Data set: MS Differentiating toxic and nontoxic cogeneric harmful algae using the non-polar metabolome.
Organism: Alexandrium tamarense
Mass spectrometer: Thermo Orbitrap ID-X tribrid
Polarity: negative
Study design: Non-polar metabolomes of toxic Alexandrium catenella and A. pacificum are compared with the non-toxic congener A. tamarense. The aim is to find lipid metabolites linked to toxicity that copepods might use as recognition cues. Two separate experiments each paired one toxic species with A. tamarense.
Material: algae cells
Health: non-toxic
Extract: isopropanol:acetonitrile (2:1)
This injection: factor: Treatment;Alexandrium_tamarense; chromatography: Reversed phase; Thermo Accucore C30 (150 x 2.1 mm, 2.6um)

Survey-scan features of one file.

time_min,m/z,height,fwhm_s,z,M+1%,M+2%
0.99,589.286,1.6e5,11,-,-,-
0.99,285.117,1.5e5,6,-,-,-
0.99,747.469,1.4e5,7,-,-,-
0.99,755.365,1.3e5,9,-,-,-
0.99,589.334,1.0e5,4,-,-,-
1.00,433.208,1.5e5,6,-,-,-
1.00,156.981,1.4e5,27,-,-,-
1.00,415.176,1.2e5,11,-,-,-
1.00,241.145,1.0e5,8,-,-,-
1.00,189.008,1.0e5,19,-,-,-
1.00,678.336,9.9e4,14,-,-,-
1.01,705.328,2.7e5,11,1,41,-
1.01,263.129,2.5e5,7,-,-,-
1.01,235.134,2.2e5,7,-,-,-
1.01,659.322,2.0e5,16,1,54,-
1.01,566.188,1.8e5,6,-,-,-
1.01,755.328,1.4e5,17,-,-,-
1.01,282.135,9.9e4,3,-,-,-
1.02,573.291,4.1e5,9,-,-,-
1.02,418.974,4.1e5,6,-,-,-
1.02,437.143,3.5e5,6,1,25,-
1.02,193.087,2.2e5,4,-,-,-
1.02,807.436,2.0e5,7,1,55,-
1.02,721.403,1.9e5,8,1,42,-
1.02,483.133,1.3e5,3,-,-,-
1.02,620.344,1.1e5,8,-,-,-
1.03,333.171,2.5e5,7,-,-,-
1.03,375.217,2.2e5,10,-,-,-
1.03,464.287,1.9e5,4,-,-,-
1.03,1080.750,1.8e5,12,1,33,-
1.03,347.153,1.4e5,4,-,-,-
1.03,452.212,1.3e5,5,-,-,-
1.03,442.183,1.2e5,4,-,-,-
1.04,1009.705,2.5e5,8,1,58,27
1.05,182.987,4.4e5,7,-,-,-
1.05,622.359,4.1e5,12,-,-,-
1.05,701.174,1.8e5,9,1,65,-
1.05,437.201,1.7e5,9,-,-,-
1.06,1079.747,2.7e5,10,-,-,-
1.06,257.155,2.4e5,6,-,-,-
1.06,420.251,2.2e5,6,1,30,-
1.06,173.436,1.1e5,7,-,-,-
1.07,239.144,1.1e5,5,-,-,-
1.08,723.339,4.6e5,14,1,41,-
1.08,297.125,3.9e5,6,-,-,-
1.08,534.229,3.8e5,7,1,21,-
1.08,373.202,3.2e5,7,1,24,-
1.08,638.354,2.4e5,10,1,48,-
1.08,623.363,1.9e5,11,-,-,-
1.08,341.152,1.7e5,6,-,-,-
1.08,395.203,1.5e5,6,-,-,-
1.08,180.066,1.1e5,4,-,-,-
1.09,465.159,1.1e5,5,-,-,-
1.10,739.370,2.6e5,12,-,-,-
1.10,291.161,1.2e5,11,-,-,-
1.10,374.245,1.2e5,6,-,-,-
1.10,194.989,1.1e5,15,-,-,-
1.10,437.164,1.1e5,8,-,-,-
1.10,419.169,1.0e5,6,-,-,-
1.11,351.181,4.9e5,6,1,23,-
1.11,707.344,5.6e5,18,-,-,-
1.11,387.286,3.2e5,4,1,26,-
1.11,236.106,2.5e5,4,-,-,-
1.11,407.169,2.1e5,4,-,-,-
1.11,309.171,1.9e5,18,1,23,-
1.11,781.287,1.7e5,7,1,44,-
1.11,493.318,1.3e5,7,-,-,-
1.11,530.262,1.1e5,7,-,-,-
1.11,221.155,1.0e5,4,-,-,-
1.12,710.363,3.4e5,13,-,-,-
1.12,441.151,1.5e5,7,-,-,-
1.12,295.137,1.4e5,7,-,-,-
1.12,655.148,1.4e5,5,-,-,-
1.13,309.153,3.4e5,6,-,-,-
1.13,159.975,2.4e5,32,-,-,-
1.13,629.153,2.1e5,7,1,36,-
1.13,657.280,1.8e5,7,1,33,-
1.13,807.490,1.6e5,8,1,54,-
1.13,1101.708,1.3e5,8,-,-,-
1.13,667.309,1.1e5,9,1,45,-
1.14,309.207,4.1e5,8,1,21,-
1.14,529.258,3.4e5,7,-,-,-
1.14,708.347,2.4e5,20,1,20,-
1.14,468.971,1.9e5,6,-,-,-
1.14,335.223,1.0e5,6,-,-,-
1.15,1068.706,3.9e5,18,-,-,-
1.15,239.129,1.9e5,5,-,-,-
1.15,975.488,1.5e5,16,-,-,-
1.15,337.238,1.2e5,7,-,-,-
1.15,605.138,1.1e5,9,-,-,-
1.16,168.836,2.0e5,23,-,-,-
1.16,1104.683,1.4e5,6,-,-,-
1.16,525.239,1.3e5,5,-,-,-
1.17,267.114,2.2e5,5,-,-,-
1.17,457.146,1.4e5,8,-,-,-
1.17,677.369,1.4e5,14,1,58,-
1.18,641.671,4.9e5,5,1,17,57
1.18,170.833,3.2e5,24,-,-,-
1.18,639.673,2.9e5,5,-,-,-
1.18,545.163,2.1e5,5,-,-,-
1.18,172.830,2.0e5,22,-,-,-
1.18,603.697,1.9e5,7,-,-,-
1.18,546.021,1.6e5,4,-,-,-
1.18,283.138,1.5e5,7,-,-,-
1.18,645.666,1.4e5,5,-,-,-
1.18,548.019,1.2e5,6,-,-,-
1.18,491.162,1.1e5,9,-,-,-
1.18,275.166,1.1e5,6,-,-,-
1.19,594.823,3.0e5,6,1,18,30
1.19,605.694,2.4e5,6,1,29,73
1.19,242.083,2.1e5,6,-,-,-
1.19,441.192,1.9e5,8,-,-,-
1.19,514.810,1.8e5,6,-,-,-
1.19,661.396,1.3e5,8,-,-,-
1.20,476.835,5.7e5,6,1,16,-
1.20,482.829,4.8e5,7,1,21,-
1.20,448.175,1.0e5,5,-,-,-
1.21,592.825,2.6e5,6,1,21,-
1.21,339.217,2.3e5,7,1,25,-
1.21,700.161,1.9e5,7,1,38,-
1.21,516.808,1.7e5,7,-,-,-
1.21,357.207,1.2e5,20,-,-,-
1.21,590.827,1.0e5,7,-,-,-
1.22,263.166,3.2e5,5,1,20,-
1.22,399.158,2.1e5,6,-,-,-
1.22,289.181,1.6e5,9,-,-,-
1.22,395.199,1.5e5,7,-,-,-
1.22,785.309,1.5e5,6,-,-,-
1.22,194.082,1.5e5,6,-,-,-
1.22,421.223,1.3e5,6,-,-,-
1.22,671.163,1.1e5,7,-,-,-
1.22,575.210,1.0e5,7,-,-,-
1.23,671.328,3.6e5,6,1,33,15
1.23,785.322,3.6e5,5,1,47,-
1.23,345.183,2.9e5,6,1,25,44
1.23,249.150,2.9e5,6,-,-,-
1.23,724.378,2.3e5,12,1,26,-
1.23,303.160,2.2e5,9,-,-,-
1.23,325.202,1.9e5,6,-,-,-
1.23,305.176,1.8e5,7,-,-,-
1.23,831.312,1.4e5,6,-,-,-
1.23,459.203,1.3e5,11,-,-,-
1.23,403.213,1.2e5,12,-,-,-
1.23,837.353,1.2e5,11,-,-,-
1.24,699.158,4.1e5,7,-,-,-
1.24,1081.718,2.0e5,7,-,-,-
1.24,1389.670,1.3e5,4,1,63,91
1.25,477.175,2.1e5,6,1,25,-
1.25,363.181,1.3e5,6,-,-,-
1.25,523.165,1.2e5,4,-,-,-
1.25,392.161,1.1e5,7,-,-,-
1.26,723.375,5.3e5,12,-,-,-
1.26,552.319,4.6e5,6,1,39,-
1.26,518.968,2.3e5,7,-,-,-
1.26,988.526,1.6e5,14,-,-,-
1.26,360.275,1.5e5,5,-,-,-
1.26,821.321,1.1e5,19,-,-,-
1.27,760.219,3.0e5,7,1,23,-
1.27,563.960,1.9e5,6,-,-,-
1.27,311.223,1.9e5,16,-,-,-
1.27,1069.699,1.7e5,7,1,79,-
1.27,939.512,1.5e5,16,1,70,-
1.28,799.376,1.9e5,6,1,45,-
1.28,1105.677,1.2e5,16,1,69,-
1.28,1037.497,1.1e5,11,1,58,-
1.29,1103.679,1.8e5,18,-,-,-
1.29,313.239,1.1e5,13,-,-,-
1.29,551.254,1.0e5,5,-,-,-
1.30,759.216,6.5e5,7,-,-,-
1.30,849.308,1.9e5,7,1,47,-
1.30,1117.712,1.3e5,16,-,-,-
1.30,885.413,9.9e4,6,-,-,-
1.31,1067.702,5.7e5,19,-,-,-
1.31,939.500,4.8e5,4,1,60,16
1.31,509.332,1.5e5,6,1,43,-
1.31,776.267,1.1e5,6,-,-,-
1.31,1660.875,1.1e5,4,-,-,-
1.32,833.328,4.6e5,6,1,52,-
1.32,787.325,2.3e5,5,1,51,-
1.32,1347.696,2.2e5,5,1,95,41
1.32,736.340,2.0e5,6,-,-,-
1.32,379.195,1.3e5,6,-,-,-
1.33,367.191,6.2e5,6,1,23,-
1.33,1152.636,1.3e5,6,-,-,-
1.34,365.197,1.8e5,5,-,-,-
1.34,1365.863,1.0e5,6,1,101,-
1.35,617.351,1.7e5,3,-,-,-
1.35,450.240,1.7e5,7,-,-,-
1.35,775.431,1.4e5,2,-,-,-
1.35,311.202,1.0e5,4,-,-,-
1.35,492.319,3.0e5,6,-,-,-
1.35,899.477,2.8e5,7,-,-,-
1.35,1151.632,2.2e5,5,-,-,-
1.35,1229.633,1.7e5,4,1,76,-
1.35,1659.870,1.4e5,7,-,-,-
1.35,444.193,1.2e5,6,2,49,-
1.35,1058.472,9.9e4,8,-,-,-
1.36,359.222,2.5e5,13,1,28,-
1.36,1013.454,2.5e5,7,-,-,-
1.36,464.836,2.3e5,4,-,-,-
1.36,890.451,2.1e5,5,-,-,-
1.36,808.439,2.0e5,6,1,32,-
1.36,309.207,1.8e5,8,-,-,-
1.36,551.153,1.5e5,6,-,-,-
1.36,353.233,1.2e5,5,-,-,-
1.36,699.340,1.1e5,6,-,-,-
1.36,307.159,1.0e5,9,-,-,-
1.37,543.283,3.8e5,4,-,-,-
1.37,373.202,3.4e5,7,1,23,-
1.37,462.838,2.0e5,5,-,-,-
1.38,531.282,1.6e5,5,-,-,-
1.39,536.345,5.8e5,5,1,33,-
1.39,493.227,4.5e5,7,1,36,-
1.39,807.436,4.4e5,5,-,-,-
1.39,670.117,3.8e5,3,-,-,-
1.39,197.808,3.6e5,3,-,-,-
1.39,195.811,3.1e5,3,-,-,-
1.39,672.114,3.0e5,2,-,-,-
1.39,889.448,2.8e5,7,-,-,-
1.39,817.387,2.1e5,7,-,-,-
1.39,841.386,2.1e5,6,1,43,-
1.39,699.195,1.9e5,5,1,48,-
1.39,199.805,1.4e5,2,-,-,-
1.39,1057.469,1.3e5,13,-,-,-
1.40,829.386,2.6e5,9,1,44,-
1.40,1014.457,1.5e5,8,-,-,-
1.41,475.167,2.3e5,11,1,23,58
1.41,900.481,1.4e5,7,-,-,-
1.41,591.140,1.3e5,9,-,-,-
1.41,525.327,1.1e5,7,-,-,-
1.42,1081.718,2.6e5,9,1,67,33
1.42,413.182,1.5e5,5,-,-,-
1.42,685.239,1.4e5,6,1,51,-
1.42,610.286,1.3e5,7,1,43,-
1.42,767.401,1.2e5,13,1,59,-
1.42,1037.536,1.2e5,4,1,68,-
1.42,535.273,1.2e5,6,-,-,-
1.42,818.390,1.1e5,5,-,-,-
1.43,1019.559,3.4e5,4,1,67,-
1.43,803.495,2.2e5,4,1,52,-
1.43,667.264,2.2e5,4,1,30,-
1.43,173.436,1.7e5,12,-,-,-
1.43,893.454,1.1e5,11,-,-,-
1.43,1133.552,1.1e5,4,1,77,-
1.43,559.023,9.8e4,3,-,-,-
1.44,1016.617,5.5e5,4,1,57,19
1.44,1055.536,3.0e5,4,1,60,-
1.44,273.187,2.4e5,4,-,-,-
1.44,835.467,1.8e5,4,-,-,-
1.44,253.093,1.8e5,6,-,-,-
1.44,627.211,1.7e5,5,-,-,-
1.44,652.297,1.6e5,6,1,47,-
1.44,317.116,1.5e5,7,-,-,-
1.44,355.191,1.3e5,5,-,-,-
1.44,463.271,1.2e5,11,-,-,-
1.44,422.140,1.0e5,6,-,-,-
1.44,645.312,9.9e4,5,-,-,-
1.45,365.269,3.1e5,6,1,27,-
1.45,623.741,1.7e5,4,-,-,-
1.45,275.169,1.7e5,6,-,-,-
1.45,692.352,1.6e5,9,-,-,-
1.46,477.323,2.2e5,6,-,-,-
1.46,621.744,1.6e5,3,-,-,-
1.46,381.224,1.1e5,6,-,-,-
1.46,553.168,1.0e5,7,-,-,-
1.47,439.190,3.9e5,4,1,22,23
1.47,1067.580,2.5e5,2,1,77,-
1.47,558.327,2.9e5,6,1,37,-
1.47,592.264,2.8e5,4,1,37,-
1.47,323.168,2.1e5,8,-,-,-
1.47,819.457,2.0e5,3,1,44,-
1.47,893.400,1.7e5,11,1,50,-
1.47,568.963,1.5e5,6,-,-,-
1.48,395.259,3.9e5,5,1,32,-
1.48,638.254,3.4e5,4,1,33,-
1.48,857.418,3.1e5,6,1,35,-
1.48,637.323,3.0e5,4,1,34,-
1.48,415.318,1.8e5,4,-,-,-
1.48,589.143,1.6e5,11,-,-,-
1.48,508.314,1.3e5,5,-,-,-
1.49,170.833,2.7e5,4,-,-,-
1.49,790.447,2.4e5,5,1,50,-
1.49,172.830,1.4e5,4,-,-,-
1.50,291.197,4.7e5,6,1,20,-
1.50,279.164,3.3e5,4,-,-,-
1.50,645.343,2.2e5,15,1,47,-
1.50,601.357,2.0e5,4,-,-,-
1.50,671.163,1.7e5,6,-,-,-
1.50,201.802,1.5e5,4,-,-,-
1.50,200.859,1.2e5,4,-,-,-
1.50,1027.485,1.2e5,12,-,-,-
1.50,369.147,1.1e5,7,-,-,-
1.50,813.353,1.1e5,3,-,-,-
1.50,162.839,1.0e5,4,-,-,-
1.51,511.292,6.3e5,2,-,-,-
1.51,420.229,4.9e5,6,-,-,-
1.51,168.836,2.1e5,3,-,-,-
1.51,671.200,1.8e5,4,1,51,-
1.51,1011.536,1.7e5,4,1,54,-
1.51,319.817,1.5e5,3,-,-,-
1.51,725.379,1.4e5,6,-,-,-
1.51,153.868,1.3e5,3,-,-,-
1.51,321.814,1.2e5,3,-,-,-
1.52,672.133,3.6e5,3,1,30,104
1.52,821.473,3.6e5,3,1,49,-
1.52,653.382,1.7e5,6,1,52,-
1.52,643.289,1.4e5,6,1,42,-
1.52,673.278,1.2e5,3,-,-,-
1.52,669.383,1.1e5,4,-,-,-
1.52,676.127,1.1e5,2,-,-,-
1.53,1069.596,4.7e5,4,1,56,27
1.53,721.365,2.4e5,4,1,44,30
1.53,291.161,1.9e5,5,-,-,-
1.53,741.368,1.3e5,4,-,-,-
1.53,379.156,1.3e5,8,-,-,-
1.53,236.996,1.1e5,4,-,-,-
1.53,1059.567,1.1e5,4,-,-,-
1.54,275.202,3.5e5,6,1,20,-
1.54,688.425,3.0e5,4,1,39,-
1.54,703.587,1.7e5,2,-,-,-
1.54,589.174,1.4e5,4,-,-,-
1.54,623.344,1.2e5,6,-,-,-
1.54,233.155,1.2e5,5,-,-,-
1.54,801.480,1.2e5,4,-,-,-
1.54,802.483,1.1e5,4,-,-,-
1.54,1023.590,1.1e5,3,-,-,-
1.54,647.328,1.0e5,4,-,-,-
1.55,1025.479,5.3e5,9,1,60,-
1.55,574.286,5.0e5,5,1,30,-
1.55,633.303,4.4e5,5,1,31,-
1.55,747.281,4.2e5,6,1,35,-
1.55,899.474,3.2e5,4,1,70,-
1.55,429.192,1.7e5,6,-,-,-
1.55,536.234,1.7e5,4,-,-,-
1.55,376.249,1.6e5,5,-,-,-
1.55,1284.803,1.4e5,3,1,74,-
1.55,669.279,1.3e5,5,-,-,-
1.55,315.254,1.3e5,6,-,-,-
1.55,465.169,1.2e5,6,-,-,-
1.55,629.290,1.0e5,3,-,-,-
1.55,655.379,1.0e5,6,-,-,-
1.56,1217.860,4.2e5,4,1,74,25
1.56,422.255,3.8e5,4,1,35,-
1.56,933.434,2.5e5,6,1,65,-
1.56,475.198,1.9e5,4,-,-,-
1.56,612.302,1.6e5,4,-,-,-
1.56,543.186,1.5e5,5,-,-,-
1.56,895.416,1.5e5,14,-,-,-
1.56,837.483,1.4e5,6,1,62,-
1.56,412.226,1.4e5,4,-,-,-
1.56,701.291,1.3e5,4,-,-,-
1.56,654.313,1.2e5,4,1,58,-
1.57,1051.049,3.5e5,3,-,-,-
1.57,574.320,3.1e5,6,1,29,-
1.57,490.243,2.4e5,4,-,-,-
1.57,405.228,2.4e5,5,-,-,-
1.57,922.001,1.7e5,3,-,-,-
1.57,920.002,1.4e5,3,-,-,-
1.57,623.275,1.2e5,4,-,-,-
1.57,583.038,9.8e4,6,-,-,-
1.58,496.306,5.1e5,5,1,24,29
1.58,413.270,3.6e5,4,1,31,-
1.58,951.689,3.2e5,6,1,72,-
1.58,1000.086,3.1e5,3,1,43,-
1.58,353.233,2.2e5,6,-,-,-
1.58,560.343,2.2e5,4,-,-,-
1.58,173.435,2.1e5,9,-,-,-
1.58,1023.517,1.9e5,9,-,-,-
1.58,401.254,1.8e5,4,-,-,-
1.58,383.280,1.4e5,7,-,-,-
1.58,590.749,1.3e5,4,-,-,-
1.58,1465.418,1.0e5,2,-,-,-
1.58,972.945,9.8e4,3,-,-,-
1.58,1065.667,3.5e5,4,1,58,31
1.58,326.187,2.9e5,10,-,-,-
1.58,653.318,2.3e5,8,-,-,-
1.58,588.751,1.4e5,6,-,-,-
1.58,918.005,1.4e5,3,-,-,-
1.58,475.263,1.3e5,5,-,-,-
1.58,902.976,1.2e5,3,-,-,-
1.58,620.313,1.1e5,4,-,-,-
1.58,904.974,1.1e5,2,-,-,-
1.59,463.217,3.2e5,3,1,31,-
1.59,541.740,1.2e5,4,-,-,-
1.59,586.753,1.1e5,5,-,-,-
1.59,527.288,1.1e5,4,-,-,-
1.60,1067.701,2.5e5,3,1,64,-
1.60,369.207,2.0e5,4,-,-,-
1.60,1102.115,1.9e5,3,1,63,-
1.60,173.436,1.7e5,5,-,-,-
1.60,869.418,1.3e5,7,-,-,-
1.60,1041.474,1.1e5,7,1,69,-
1.61,1104.113,2.5e5,3,1,61,76
1.61,667.333,2.3e5,5,1,37,-
1.61,685.179,1.3e5,6,1,67,-
1.61,481.258,1.2e5,7,-,-,-
1.61,437.023,1.1e5,28,-,-,-
1.61,231.932,1.1e5,8,-,-,-
1.61,660.375,1.0e5,8,-,-,-
1.61,515.266,1.0e5,11,-,-,-
